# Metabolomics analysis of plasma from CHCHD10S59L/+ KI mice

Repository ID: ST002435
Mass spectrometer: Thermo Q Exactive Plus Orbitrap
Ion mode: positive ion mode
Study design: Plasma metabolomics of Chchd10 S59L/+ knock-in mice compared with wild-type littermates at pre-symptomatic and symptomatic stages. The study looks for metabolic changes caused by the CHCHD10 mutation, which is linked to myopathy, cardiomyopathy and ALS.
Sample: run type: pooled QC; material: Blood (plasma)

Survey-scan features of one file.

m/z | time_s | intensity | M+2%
112.113 | 131 | 7.5e5 | -
494.813 | 131 | 5.6e5 | -
323.234 | 131 | 9.4e5 | -
177.066 | 131 | 7.9e5 | -
379.195 | 131 | 3.6e6 | -
95.086 | 131 | 1.9e6 | -
158.137 | 131 | 1.4e6 | -
108.045 | 131 | 1.1e6 | -
142.095 | 131 | 8.8e5 | -
166.042 | 131 | 6.1e5 | -
244.155 | 131 | 5.0e5 | -
291.065 | 132 | 2.0e6 | -
225.160 | 132 | 9.5e5 | -
366.338 | 132 | 1.8e6 | -
163.031 | 132 | 7.5e5 | -
380.199 | 132 | 7.1e5 | -
173.137 | 132 | 6.4e5 | -
159.121 | 132 | 5.9e5 | -
139.123 | 132 | 5.5e5 | -
159.102 | 132 | 4.9e5 | -
201.143 | 132 | 1.4e6 | -
367.341 | 133 | 5.2e5 | -
514.285 | 134 | 2.8e6 | -
496.274 | 134 | 7.3e5 | -
163.087 | 134 | 6.4e5 | -
184.986 | 134 | 6.0e5 | -
531.311 | 134 | 2.1e6 | -
315.135 | 134 | 4.9e5 | -
191.107 | 134 | 1.4e6 | -
174.055 | 134 | 6.5e5 | -
342.338 | 135 | 1.4e6 | -
151.062 | 135 | 6.1e5 | -
84.045 | 135 | 5.8e5 | -
148.061 | 135 | 6.6e5 | -
159.077 | 135 | 4.9e5 | -
172.061 | 136 | 1.3e6 | -
190.071 | 136 | 3.1e6 | -
130.050 | 136 | 2.9e6 | -
296.259 | 136 | 1.1e6 | -
256.105 | 136 | 8.0e5 | -
109.032 | 136 | 4.9e5 | -
222.115 | 136 | 1.1e6 | -
357.213 | 137 | 1.3e6 | -
335.160 | 137 | 8.8e5 | -
254.187 | 137 | 5.8e5 | -
239.078 | 137 | 1.3e6 | -
139.988 | 137 | 5.1e5 | -
314.197 | 138 | 8.0e5 | -
124.113 | 138 | 2.4e6 | -
142.123 | 138 | 2.2e6 | -
296.259 | 138 | 1.7e6 | -
311.234 | 138 | 1.6e6 | -
125.097 | 138 | 1.0e6 | -
107.086 | 138 | 9.2e5 | -
341.245 | 138 | 8.9e5 | -
280.264 | 138 | 8.8e5 | -
171.121 | 138 | 8.3e5 | -
301.206 | 138 | 6.8e5 | -
389.191 | 139 | 1.6e6 | -
287.197 | 139 | 1.3e6 | -
328.234 | 139 | 7.0e5 | -
76.040 | 139 | 5.5e5 | -
301.140 | 139 | 6.7e5 | -
268.105 | 140 | 9.7e5 | -
290.208 | 140 | 5.2e5 | -
119.017 | 140 | 6.5e5 | -
237.106 | 140 | 5.0e5 | -
137.027 | 141 | 9.7e5 | -
223.145 | 141 | 8.3e5 | -
435.396 | 141 | 5.2e5 | -
264.109 | 141 | 3.5e6 | -
230.139 | 141 | 1.9e6 | -
166.073 | 141 | 1.8e6 | -
228.124 | 141 | 1.7e6 | -
298.115 | 141 | 1.6e6 | -
152.057 | 141 | 1.2e6 | -
257.114 | 141 | 1.1e6 | -
264.121 | 141 | 1.1e6 | -
172.097 | 141 | 8.0e5 | -
232.119 | 141 | 6.3e5 | -
317.135 | 141 | 6.0e5 | -
207.102 | 141 | 5.9e5 | -
295.166 | 141 | 5.8e5 | -
210.124 | 141 | 5.4e5 | -
205.082 | 141 | 5.3e5 | -
267.132 | 141 | 5.0e5 | -
254.095 | 141 | 3.4e6 | 35
258.182 | 141 | 2.3e6 | -
418.109 | 141 | 1.5e6 | -
243.123 | 141 | 1.2e6 | -
219.077 | 141 | 1.9e6 | -
246.098 | 141 | 8.3e5 | -
237.088 | 142 | 1.4e6 | -
287.161 | 142 | 9.0e5 | -
105.071 | 142 | 6.9e5 | -
269.089 | 142 | 6.2e5 | -
169.123 | 142 | 5.8e5 | -
197.118 | 142 | 5.1e5 | -
151.112 | 142 | 1.5e6 | -
168.139 | 142 | 1.4e6 | -
